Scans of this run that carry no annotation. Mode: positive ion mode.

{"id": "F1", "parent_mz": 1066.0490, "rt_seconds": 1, "mass": [80.9488,145.0477,146.0506,384.4517,541.4939,568.5645,598.5054,716.3043,732.8723,752.7737,772.7759,943.9894,944.9946,1005.9952], "i": [5,100,12,5,4,5,5,4,4,7,5,43,11,4]}

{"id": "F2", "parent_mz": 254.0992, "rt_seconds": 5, "mass": [87.0434,98.9862,116.9961,134.9619,152.9725,154.9660,159.0175,168.0072,177.0253,178.0296,178.8661,182.9062,188.9320,213.1055], "i": [10,100,13,55,8,9,43,9,11,9,9,8,9,8]}

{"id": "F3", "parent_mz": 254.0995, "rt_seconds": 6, "mass": [74.9332,98.9864,116.0154,116.9939,128.0167,134.9626,135.0071,136.9584,152.9718,159.0194,164.8934,172.0980,176.0007,194.9968], "i": [10,100,8,12,11,26,11,12,16,50,8,8,9,12]}

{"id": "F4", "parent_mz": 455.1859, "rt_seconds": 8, "mass": [154.9983,161.0207,172.0328,226.9188,245.9631,247.9532,248.0440,249.0376,289.0575,290.9722,295.2057,332.9969,337.2062,455.1848], "i": [11,11,11,11,11,11,11,13,11,12,12,12,14,100]}

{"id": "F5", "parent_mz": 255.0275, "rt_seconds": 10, "mass": [76.9271,81.9616,87.0430,98.9868,112.0744,116.0104,116.9968,134.9630,148.9766,151.1025,152.9735,159.0181,167.9840,177.0270], "i": [9,19,17,100,8,9,18,40,8,9,21,45,8,13]}

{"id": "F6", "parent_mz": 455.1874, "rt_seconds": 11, "mass": [132.9697,145.9949,175.0289,187.0049,266.8062,284.9352,295.9290,298.9084,315.0589,325.8956,332.9063,357.2133,375.2379,455.1864], "i": [8,8,9,8,10,8,8,8,8,8,8,11,8,100]}

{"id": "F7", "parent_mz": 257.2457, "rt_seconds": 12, "mass": [98.9858,116.9943,120.0622,121.0992,131.9994,134.9622,135.9550,136.9564,152.9860,154.9717,159.0200,161.0106,173.0879,177.0288], "i": [100,15,8,8,8,12,8,13,11,8,15,9,9,12]}

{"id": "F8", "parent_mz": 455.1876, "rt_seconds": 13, "mass": [178.0533,223.9906,242.8860,262.9171,292.9984,295.1848,313.1964,314.0328,336.8316,346.3813,348.9873,367.2094,369.9384,455.1863], "i": [9,9,9,9,9,8,10,9,9,9,10,8,9,100]}

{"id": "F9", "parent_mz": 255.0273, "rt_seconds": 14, "mass": [98.9861,116.9948,134.9632,135.0039,136.9582,139.0320,141.0279,145.0236,149.0226,152.9736,159.0175,170.9829,172.0945,179.0308], "i": [100,15,17,13,19,9,10,10,8,11,14,11,10,9]}

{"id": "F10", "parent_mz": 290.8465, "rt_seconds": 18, "mass": [92.0490,95.0609,97.0301,114.0676,138.0545,146.0919,156.0754,182.0860,199.1113,200.1021,216.0974,230.1342,272.1237,289.1432], "i": [63,63,63,87,74,95,71,67,100,100,70,80,83,64]}

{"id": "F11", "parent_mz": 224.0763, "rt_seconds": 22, "mass": [80.9451,98.9567,98.9779,100.9533,105.9659,108.0471,108.9757,110.0734,116.9646,124.9708,136.9804,142.9805,153.0009,199.0410], "i": [32,60,30,27,39,25,51,25,54,51,26,100,27,23]}

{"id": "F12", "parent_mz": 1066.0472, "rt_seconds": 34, "mass": [142.0488,145.0461,146.0505,291.0857,541.5087,574.2673,605.8720,668.8881,734.3315,750.4572,792.9452,943.9908,944.9963,1005.9577], "i": [9,100,8,9,8,9,7,7,8,8,8,51,12,7]}

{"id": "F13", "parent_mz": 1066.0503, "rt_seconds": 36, "mass": [130.0515,145.0465,146.0531,541.4949,614.4611,719.8524,722.4203,722.9922,821.2634,895.0943,943.9851,944.9995,946.0231,1005.9708], "i": [7,100,15,13,8,8,7,7,7,7,30,19,9,7]}

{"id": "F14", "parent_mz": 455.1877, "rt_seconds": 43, "mass": [192.9758,212.0850,250.0236,251.8660,264.0239,272.8672,317.0593,321.9739,323.2365,340.1638,353.9854,355.1984,393.0988,455.1864], "i": [9,9,8,11,8,8,9,9,8,8,8,8,8,100]}

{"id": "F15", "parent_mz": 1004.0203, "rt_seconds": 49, "mass": [294.1397,461.0317,462.4585,494.4069,553.9363,564.2734,657.1097,703.4597,739.8968,836.5115,887.2073,943.9921,944.9825,945.9936], "i": [10,11,10,10,14,10,11,10,10,10,10,100,20,27]}

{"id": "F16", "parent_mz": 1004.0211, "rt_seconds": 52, "mass": [268.1198,316.1574,383.0576,487.8774,592.2867,609.5137,760.5231,772.9642,812.3432,913.0093,943.7073,943.9906,944.7031,944.9996], "i": [11,13,15,12,11,13,15,11,12,12,12,100,11,15]}

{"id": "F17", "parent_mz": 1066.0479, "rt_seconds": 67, "mass": [145.0471,146.0479,412.4042,457.0618,459.0446,596.2850,637.3144,683.4614,736.3697,799.8182,830.7943,835.4710,943.9886,946.0007], "i": [100,10,7,5,6,7,6,6,6,6,8,6,68,7]}

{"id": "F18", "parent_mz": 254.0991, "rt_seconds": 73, "mass": [81.9594,87.0446,98.9865,116.9948,118.9907,134.9610,136.9583,145.0170,152.9719,157.9852,159.0177,172.0147,172.0950,177.0277], "i": [24,16,100,15,10,21,12,10,14,10,23,11,13,11]}

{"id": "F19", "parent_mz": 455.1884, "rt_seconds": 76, "mass": [158.9939,188.9184,193.0836,193.1333,223.0708,238.0155,258.9192,288.9495,298.9635,305.0024,306.1144,351.9948,415.2635,455.1858], "i": [7,8,7,9,12,9,7,7,7,11,8,8,8,100]}

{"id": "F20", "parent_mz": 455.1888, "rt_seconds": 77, "mass": [166.9960,186.1035,219.9241,266.9069,267.8822,278.9050,286.1749,293.9931,317.9202,324.0858,339.2076,355.2182,373.2651,455.1873], "i": [11,13,10,10,11,10,10,11,11,10,10,16,12,100]}

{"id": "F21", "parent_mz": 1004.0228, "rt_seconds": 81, "mass": [130.1036,254.1048,483.4958,607.2430,704.3771,717.7629,719.7830,744.8202,789.9977,928.4216,943.9919,945.0087,945.9658,946.0311], "i": [8,8,7,7,8,7,7,8,7,8,100,14,10,7]}

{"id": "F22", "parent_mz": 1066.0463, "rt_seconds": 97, "mass": [145.0475,146.0502,147.0479,175.0473,231.0798,541.5088,542.5317,640.4800,719.8418,798.5591,848.0623,943.9932,944.9932,1039.9362], "i": [100,9,5,4,5,5,5,5,5,5,4,54,28,6]}

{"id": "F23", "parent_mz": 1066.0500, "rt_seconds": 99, "mass": [145.0468,146.0526,177.0441,697.8394,699.6892,712.8766,722.9549,806.8391,807.8615,848.1782,943.9898,944.9914,945.9498,945.9987], "i": [100,10,5,6,7,5,6,5,6,6,62,11,5,6]}

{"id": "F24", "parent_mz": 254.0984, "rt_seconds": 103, "mass": [84.9996,98.9862,118.9604,130.0651,134.9632,152.9742,154.1234,156.9648,159.0182,161.0131,172.0983,187.8950,191.0777,203.9565], "i": [11,100,8,9,33,16,10,9,19,8,13,9,15,11]}

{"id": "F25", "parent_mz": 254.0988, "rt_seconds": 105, "mass": [81.9617,87.0518,98.0600,98.9864,116.9967,121.9803,125.0270,134.9624,135.0048,152.9741,159.0191,172.0949,177.0248,203.9792], "i": [9,9,7,100,11,10,8,22,8,13,32,12,19,9]}

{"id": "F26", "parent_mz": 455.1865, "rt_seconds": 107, "mass": [84.9611,172.0955,186.1116,223.0734,251.0181,260.9448,317.9627,325.2428,333.9082,341.0591,353.0772,373.2151,418.1448,455.1885], "i": [12,12,13,12,12,11,11,13,13,12,12,12,11,100]}

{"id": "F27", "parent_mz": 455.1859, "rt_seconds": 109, "mass": [134.9601,149.1417,183.0057,217.9239,240.1395,253.9655,266.0307,266.9686,300.9260,313.2091,323.2239,338.9660,356.4099,455.1880], "i": [17,12,11,11,11,11,13,14,11,12,13,12,11,100]}

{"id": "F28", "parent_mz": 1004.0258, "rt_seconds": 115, "mass": [402.4604,447.0399,555.0035,577.8653,703.3964,703.9764,742.8359,766.3566,794.7491,813.8680,933.5902,943.9913,944.9923,945.9974], "i": [8,8,10,7,8,8,11,8,8,8,8,100,25,10]}

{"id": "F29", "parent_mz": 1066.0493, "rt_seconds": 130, "mass": [145.0465,146.0454,289.9711,297.3535,514.0034,579.3049,708.9173,712.9034,748.4222,765.6691,798.0989,903.2739,943.9915,944.9994], "i": [100,9,7,7,6,7,6,6,7,7,7,6,47,15]}

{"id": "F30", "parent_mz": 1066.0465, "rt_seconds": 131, "mass": [145.0467,146.0502,149.0567,150.0779,231.0737,333.1167,493.9249,564.4478,574.3721,710.8767,886.4313,943.9935,944.9857,1006.9537], "i": [100,5,4,5,5,4,6,4,5,5,5,36,12,5]}

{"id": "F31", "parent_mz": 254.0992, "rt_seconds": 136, "mass": [74.9470,81.9619,98.9868,116.9986,134.9617,136.9583,143.0957,152.9723,159.0167,165.1386,172.0929,172.9363,177.0229,226.8711], "i": [13,19,100,16,37,16,13,22,19,13,23,16,18,13]}

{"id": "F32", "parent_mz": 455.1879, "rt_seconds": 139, "mass": [116.0725,119.0883,120.0448,205.9829,225.0988,226.1051,237.0807,287.0027,287.1644,291.9512,323.1665,323.3631,330.0323,455.1869], "i": [10,12,10,10,12,10,10,11,10,14,10,12,11,100]}

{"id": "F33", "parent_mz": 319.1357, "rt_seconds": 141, "mass": [98.0225,98.9864,154.9717,159.0176,160.1087,161.0092,163.0122,165.0236,179.0198,203.1242,261.1309,262.1365,281.9262,319.1342], "i": [13,22,13,22,16,27,14,14,13,12,41,17,12,100]}

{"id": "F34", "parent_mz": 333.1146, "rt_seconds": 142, "mass": [139.0110,140.0761,149.0593,167.0765,212.0825,214.9169,214.9637,221.1405,232.9239,275.1086,276.1118,277.0904,331.2024,333.1139], "i": [13,15,42,14,18,20,14,13,17,80,16,14,20,100]}

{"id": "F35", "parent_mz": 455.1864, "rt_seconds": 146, "mass": [110.0692,129.1010,166.0596,173.1037,199.0602,256.9427,280.1166,301.1088,324.6515,331.2217,340.1346,354.0417,453.2266,455.1882], "i": [7,7,7,7,7,7,9,7,8,8,9,7,10,100]}

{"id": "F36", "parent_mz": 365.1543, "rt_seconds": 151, "mass": [130.0832,156.0147,172.0146,239.7637,254.9453,265.0134,275.1325,278.1834,289.1106,305.1544,306.1606,363.1604,363.2234,365.1566], "i": [8,5,5,6,6,5,6,6,5,30,12,100,55,12]}

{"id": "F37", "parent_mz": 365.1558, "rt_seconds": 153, "mass": [123.0453,138.0633,184.9877,229.0503,244.9135,254.0953,263.1428,301.1132,305.1562,305.2106,306.1588,363.1604,363.2242,365.1545], "i": [8,7,7,9,7,7,8,6,35,7,21,100,71,34]}

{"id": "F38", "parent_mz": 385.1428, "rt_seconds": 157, "mass": [89.0591,115.0786,133.0854,156.1388,181.1599,215.0472,215.0804,262.0891,263.0758,263.1104,264.9550,283.1107,283.1337,385.1414], "i": [6,9,11,8,7,8,6,7,7,7,6,8,7,100]}

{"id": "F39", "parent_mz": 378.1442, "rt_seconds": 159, "mass": [87.0480,137.0582,166.0364,172.0959,247.0023,261.1268,276.1543,283.0688,301.1223,319.1343,320.1353,321.1413,369.1127,378.1455], "i": [13,9,9,8,8,17,8,13,11,100,27,16,8,69]}

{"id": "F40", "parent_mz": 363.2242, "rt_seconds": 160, "mass": [95.0496,112.0385,123.0443,128.0662,134.0574,163.0367,188.0768,226.0065,230.9406,242.9108,242.9603,305.1561,306.1606,363.2236], "i": [4,4,6,4,8,6,7,4,5,4,5,16,4,100]}

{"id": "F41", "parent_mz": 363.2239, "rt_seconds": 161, "mass": [116.9759,121.0817,134.0582,168.9050,175.0393,212.9631,217.0940,239.0992,240.8824,243.0998,256.0193,269.0807,305.1542,363.2227], "i": [10,10,19,11,10,10,9,10,9,9,11,9,18,100]}

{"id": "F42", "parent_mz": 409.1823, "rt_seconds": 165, "mass": [117.0577,127.0782,136.9606,156.8900,172.0954,189.0393,228.0524,233.0696,248.9080,263.8947,349.1822,393.1422,407.1866,409.1822], "i": [4,4,4,4,4,4,4,4,4,4,12,6,29,100]}

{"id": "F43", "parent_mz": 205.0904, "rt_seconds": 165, "mass": [84.9593,88.0545,98.9859,100.9903,101.0672,116.9996,126.0432,139.0496,143.0002,144.9925,145.0160,161.0630,163.0256,189.0424], "i": [27,17,39,70,18,40,39,54,21,30,100,44,71,78]}

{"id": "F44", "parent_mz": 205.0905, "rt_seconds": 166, "mass": [84.9602,98.9842,100.9910,104.0291,119.0027,124.9887,126.0421,143.0006,144.9935,145.0168,163.0275,183.0771,187.0280,189.0421], "i": [45,35,100,30,26,24,31,21,19,90,63,23,20,82]}

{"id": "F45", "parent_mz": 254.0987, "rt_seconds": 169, "mass": [87.0440,98.9869,112.0774,116.0103,134.9632,135.0085,136.9632,142.0013,152.9720,159.0194,172.0953,173.0996,177.0279,194.9958], "i": [25,100,17,21,56,13,12,14,15,59,16,16,14,24]}

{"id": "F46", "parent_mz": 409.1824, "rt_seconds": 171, "mass": [120.0796,349.1828,350.1847,384.2294,407.1874,409.1829], "i": [2,46,9,2,100,49]}

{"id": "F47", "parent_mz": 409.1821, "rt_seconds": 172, "mass": [87.0443,113.9658,136.0721,180.1123,210.0716,277.0954,283.0051,292.0291,320.0288,323.2220,349.1806,350.1832,407.1878,409.1827], "i": [3,2,3,2,2,3,2,2,3,2,30,11,100,46]}

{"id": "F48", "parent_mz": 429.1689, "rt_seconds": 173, "mass": [89.0613,115.0769,172.0950,184.0741,194.9997,195.0554,225.0747,234.9324,253.1040,298.1214,343.1399,371.2201,389.1927,429.1702], "i": [4,7,5,11,5,5,4,4,4,4,5,4,4,100]}

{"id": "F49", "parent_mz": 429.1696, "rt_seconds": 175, "mass": [114.9582,115.0754,130.0807,133.0844,142.0613,151.0363,234.9303,250.1365,291.0818,294.0982,301.0220,347.1919,371.1957,429.1684], "i": [5,7,6,8,5,6,6,5,5,9,5,6,6,100]}

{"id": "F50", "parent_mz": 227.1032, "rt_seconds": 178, "mass": [98.9749,100.9905,137.0133,139.0502,145.0166,149.0087,154.0640,161.0647,163.0269,181.0375,183.0763,189.0424,205.0928,207.0533], "i": [17,44,15,73,88,16,16,54,73,18,49,100,33,47]}

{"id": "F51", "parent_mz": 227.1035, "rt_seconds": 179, "mass": [100.9910,119.0017,124.9911,126.0441,139.0508,140.9784,145.0171,161.0643,163.0269,183.0755,189.0427,205.0900,207.0539,227.1044], "i": [40,11,11,10,18,11,100,22,41,13,75,22,34,9]}

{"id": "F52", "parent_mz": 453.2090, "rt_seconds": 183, "mass": [161.1318,190.1204,246.1827,393.2070,394.2114,451.2130,453.2086], "i": [6,5,3,41,14,100,60]}

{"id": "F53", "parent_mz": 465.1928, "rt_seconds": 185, "mass": [85.0912,140.9750,172.1032,183.1561,243.0564,261.9218,276.0717,297.0961,349.1788,373.0082,407.1855,408.1890,426.2407,465.1936], "i": [6,7,6,6,10,7,6,6,9,6,37,7,7,100]}

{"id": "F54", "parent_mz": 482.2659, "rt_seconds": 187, "mass": [481.2654,481.9826,482.2668], "i": [100,4,76]}

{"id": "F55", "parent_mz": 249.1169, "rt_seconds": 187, "mass": [100.9904,139.0507,145.0166,161.0646,163.0269,174.0714,183.0764,189.0432,205.0912,207.0529,227.1036,233.0688,234.0716,249.1157], "i": [52,36,98,36,44,12,18,100,17,43,37,92,13,20]}

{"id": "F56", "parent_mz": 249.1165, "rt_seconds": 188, "mass": [100.9908,119.0010,126.0429,139.0499,145.0171,161.0637,163.0271,183.0763,189.0424,205.0889,207.0530,227.1044,233.0691,249.1165], "i": [36,19,14,29,100,36,48,38,97,32,39,30,64,34]}

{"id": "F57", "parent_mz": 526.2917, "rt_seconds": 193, "mass": [525.2915,526.0420,526.2929], "i": [100,5,88]}

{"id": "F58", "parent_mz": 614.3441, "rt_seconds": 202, "mass": [173.1317,235.1436,258.1838,261.1580,598.3945,614.3451], "i": [2,1,2,1,1,100]}

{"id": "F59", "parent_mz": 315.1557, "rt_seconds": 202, "mass": [145.0166,161.0645,163.0275,174.0719,189.0426,196.0847,205.0903,207.0534,218.0981,233.0686,251.0788,277.0953,293.1432,315.1557], "i": [69,40,42,31,71,30,22,46,26,100,32,58,43,93]}

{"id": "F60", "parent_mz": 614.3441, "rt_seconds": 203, "mass": [173.1309,258.1837,614.3441], "i": [2,2,100]}

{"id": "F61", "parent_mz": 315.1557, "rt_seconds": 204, "mass": [145.0168,161.0638,163.0270,174.0714,189.0429,196.0855,207.0530,218.0972,233.0692,251.0794,271.1301,277.0950,293.1421,315.1548], "i": [52,39,29,34,92,27,33,33,100,32,24,50,41,88]}

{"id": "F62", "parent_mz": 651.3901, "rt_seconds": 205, "mass": [89.0601,131.0696,133.0858,134.0888,175.0958,177.1116,178.1148,221.1379,265.1634,309.1895,353.2148,591.3549,635.3846,636.3875], "i": [29,8,100,6,8,45,6,19,11,9,6,4,44,12]}

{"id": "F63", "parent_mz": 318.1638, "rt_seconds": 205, "mass": [89.0609,98.9767,102.0646,124.0787,133.0845,136.9600,159.0168,161.0088,177.1129,179.0292,189.0449,195.0609,196.9942,233.0702], "i": [100,43,70,30,92,42,56,37,58,48,35,34,40,44]}

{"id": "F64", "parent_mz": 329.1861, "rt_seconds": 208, "mass": [89.0638,111.0433,116.9609,131.0567,155.0700,161.0119,199.0881,207.0170,211.0717,261.1286,267.1049,277.0913,285.1530,327.6815], "i": [100,58,41,41,55,75,42,39,83,45,40,40,47,55]}

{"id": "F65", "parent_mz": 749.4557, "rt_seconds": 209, "mass": [97.0702,133.0866,345.1946,370.1703,383.2172,453.6549,502.5692,508.1512,690.3301,710.4592,712.4570,746.4356,747.4452,749.4561], "i": [1,1,1,1,2,1,1,1,1,1,1,1,1,100]}

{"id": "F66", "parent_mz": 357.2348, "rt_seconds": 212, "mass": [89.0601,102.0670,133.0851,145.0160,174.0692,177.1096,183.0762,189.0408,207.0559,218.0936,233.0673,277.0952,321.1197,337.1718], "i": [93,48,100,35,37,64,30,67,40,36,54,92,31,36]}

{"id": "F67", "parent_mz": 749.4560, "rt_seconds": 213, "mass": [745.4142,746.4208,747.4232,749.4557], "i": [12,50,19,100]}

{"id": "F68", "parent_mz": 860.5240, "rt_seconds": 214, "mass": [315.0904,395.1391,439.2552,439.7387,683.2682,858.2810,858.4708,860.5230], "i": [1,1,1,1,1,1,1,100]}

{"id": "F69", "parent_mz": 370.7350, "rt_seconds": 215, "mass": [80.0536,89.0599,95.0632,102.0690,124.0791,133.0857,142.0226,151.0967,177.1091,180.0911,225.0570,232.1536,277.0953,347.1573], "i": [18,44,17,31,42,100,20,19,31,24,15,23,18,16]}

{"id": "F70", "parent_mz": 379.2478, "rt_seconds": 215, "mass": [87.0466,89.0602,102.0674,111.0761,124.0804,133.0847,161.0638,177.1102,189.0413,207.0516,233.0683,234.0729,240.1053,277.0938], "i": [16,78,26,18,24,100,26,31,24,24,26,17,17,20]}

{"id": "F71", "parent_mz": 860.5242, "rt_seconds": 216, "mass": [116.0681,243.0780,418.8561,537.2098,550.3106,716.1973,742.6834,822.5414,839.5264,857.5072,858.5139,860.5239], "i": [1,1,1,1,1,1,1,1,1,1,1,100]}

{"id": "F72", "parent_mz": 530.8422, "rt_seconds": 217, "mass": [150.0903,176.1071,242.1508,255.1586,261.1584,267.1801,268.1660,281.1738,287.1740,309.2051,309.7068,310.6909,311.1929,323.6989], "i": [36,31,38,78,31,37,90,40,31,100,55,58,25,47]}

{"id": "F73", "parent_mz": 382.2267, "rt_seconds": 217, "mass": [89.0605,95.0476,102.0672,103.0352,124.0793,133.0852,135.0777,159.1064,177.1117,189.0428,240.1099,251.0769,255.1292,335.0458], "i": [79,17,44,18,27,100,19,17,31,23,18,18,19,17]}

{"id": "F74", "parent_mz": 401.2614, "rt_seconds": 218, "mass": [89.0594,102.0671,117.0900,124.0801,133.0849,161.0638,177.1106,189.0413,196.0843,233.0661,251.0797,277.0958,287.1440,381.1942], "i": [54,33,13,29,100,14,39,15,12,30,16,15,12,16]}

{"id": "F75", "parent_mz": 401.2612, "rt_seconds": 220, "mass": [80.0561,89.0598,102.0686,111.0716,124.0758,133.0852,161.0645,177.1091,196.0853,218.1005,233.0679,277.0946,352.1689,359.6858], "i": [20,44,16,27,16,100,19,34,16,19,26,44,21,15]}

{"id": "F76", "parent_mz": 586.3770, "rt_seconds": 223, "mass": [242.1503,255.1595,268.1664,297.6849,310.6927,322.2127,322.7146,323.7003,324.2021,336.7083,364.7398,365.2411,366.2237,379.2343], "i": [52,88,57,43,70,100,46,75,33,33,88,46,27,29]}

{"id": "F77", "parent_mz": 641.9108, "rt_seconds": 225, "mass": [242.1489,255.1586,297.6849,310.6920,323.6996,335.2219,336.7071,366.2258,377.7473,378.2501,379.2333,420.2756,420.7758,434.7659], "i": [37,62,33,54,57,48,27,41,100,55,50,34,26,28]}

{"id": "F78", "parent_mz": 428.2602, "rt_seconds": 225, "mass": [89.0600,102.0668,110.0712,124.0766,133.0831,149.0930,150.0932,177.1141,189.0387,215.1111,265.9363,268.1629,321.1181,375.1944], "i": [77,100,33,30,81,25,24,31,30,25,29,25,24,26]}

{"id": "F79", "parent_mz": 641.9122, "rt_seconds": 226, "mass": [242.1510,255.1593,297.6853,310.6929,311.1944,323.7013,335.2205,366.2257,377.7469,378.2478,379.2354,379.7367,392.2425,420.7755], "i": [50,56,43,72,30,73,45,45,100,64,46,30,34,34]}

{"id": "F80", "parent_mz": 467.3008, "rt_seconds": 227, "mass": [80.0544,89.0602,102.0671,124.0804,133.0861,144.0765,175.0926,177.1121,207.0559,218.0990,221.1399,233.0654,242.1519,268.1643], "i": [11,48,61,18,100,11,11,61,11,13,24,10,15,16]}

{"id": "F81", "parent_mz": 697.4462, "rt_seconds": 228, "mass": [242.1514,255.1595,297.6840,310.6924,311.1917,323.7003,366.2262,379.2349,390.7534,392.2414,433.2825,433.7839,434.7683,688.4385], "i": [55,83,77,89,47,68,95,75,100,69,100,54,60,53]}

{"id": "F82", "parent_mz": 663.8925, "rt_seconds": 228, "mass": [266.1530,279.1498,334.6897,388.7346,390.7341,605.8430,608.3651,618.3547,653.9025,660.8849,661.3848,661.8887,662.3893,663.8931], "i": [3,4,4,3,3,3,2,3,3,41,33,34,8,100]}

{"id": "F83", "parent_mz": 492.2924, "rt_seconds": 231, "mass": [89.0594,102.0680,124.0800,133.0855,134.0893,144.0760,166.0876,175.0957,177.1120,221.1368,233.0668,262.1227,393.2089,469.2497], "i": [55,28,17,100,11,22,15,9,51,11,10,8,8,9]}

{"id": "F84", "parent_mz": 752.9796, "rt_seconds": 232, "mass": [297.6847,298.1897,310.6933,323.7009,366.2256,379.2340,421.7598,434.7685,446.2903,446.7917,447.7745,488.8184,490.3032,743.9752], "i": [64,50,78,69,100,68,51,53,79,47,51,71,52,75]}

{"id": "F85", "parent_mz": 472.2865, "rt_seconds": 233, "mass": [89.0598,102.0658,111.0725,124.0784,133.0849,136.0865,168.0998,177.1120,180.1027,182.0908,210.1207,295.1865,306.1836,313.1999], "i": [42,25,18,20,70,18,25,26,29,100,18,23,16,28]}

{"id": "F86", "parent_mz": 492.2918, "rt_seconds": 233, "mass": [89.0591,102.0675,124.0799,133.0856,134.0892,144.0746,155.0979,177.1100,196.0832,218.1076,221.1368,287.1449,436.2168,469.2439], "i": [52,19,10,100,11,11,10,54,12,9,13,9,9,9]}

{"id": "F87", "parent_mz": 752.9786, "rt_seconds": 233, "mass": [255.1610,297.6837,298.1894,310.6917,323.7013,366.2261,379.2346,379.7372,434.7676,446.2889,446.7895,489.3155,743.9706,744.4760], "i": [43,69,44,79,53,79,69,46,43,100,58,43,61,63]}

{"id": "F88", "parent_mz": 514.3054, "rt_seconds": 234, "mass": [89.0595,102.0667,124.0792,131.0704,133.0856,134.0884,144.0768,166.0895,177.1113,188.1020,210.1161,221.1366,233.0704,491.7638], "i": [47,15,15,11,100,14,29,9,46,7,7,17,7,9]}

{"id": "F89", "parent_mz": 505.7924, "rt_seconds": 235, "mass": [80.0533,89.0588,90.0643,102.0682,124.0798,133.0855,155.0996,177.1101,221.1370,268.1675,336.7086,341.2334,359.2438,383.2582], "i": [14,60,14,34,15,100,12,40,15,28,12,13,16,12]}

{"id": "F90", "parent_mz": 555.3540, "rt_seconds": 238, "mass": [80.0554,89.0600,102.0669,124.0805,133.0855,144.0763,146.0932,155.0977,166.0892,177.1114,188.1010,199.1232,221.1371,265.1640], "i": [7,49,21,22,100,13,7,7,6,56,5,8,16,5]}

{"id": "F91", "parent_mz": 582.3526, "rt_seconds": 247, "mass": [89.0599,90.0648,102.0673,111.0715,124.0795,131.0697,133.0853,144.0782,146.0930,166.0887,177.1106,210.1175,221.1361,579.8130], "i": [38,4,44,6,35,6,100,15,13,5,33,4,10,6]}

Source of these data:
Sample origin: Homo sapiens
MS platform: maXis (Bruker Daltonics maXis series)
Preparation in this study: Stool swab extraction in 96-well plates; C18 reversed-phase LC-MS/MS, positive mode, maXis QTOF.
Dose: dilution factor 100
Material: human stool
Data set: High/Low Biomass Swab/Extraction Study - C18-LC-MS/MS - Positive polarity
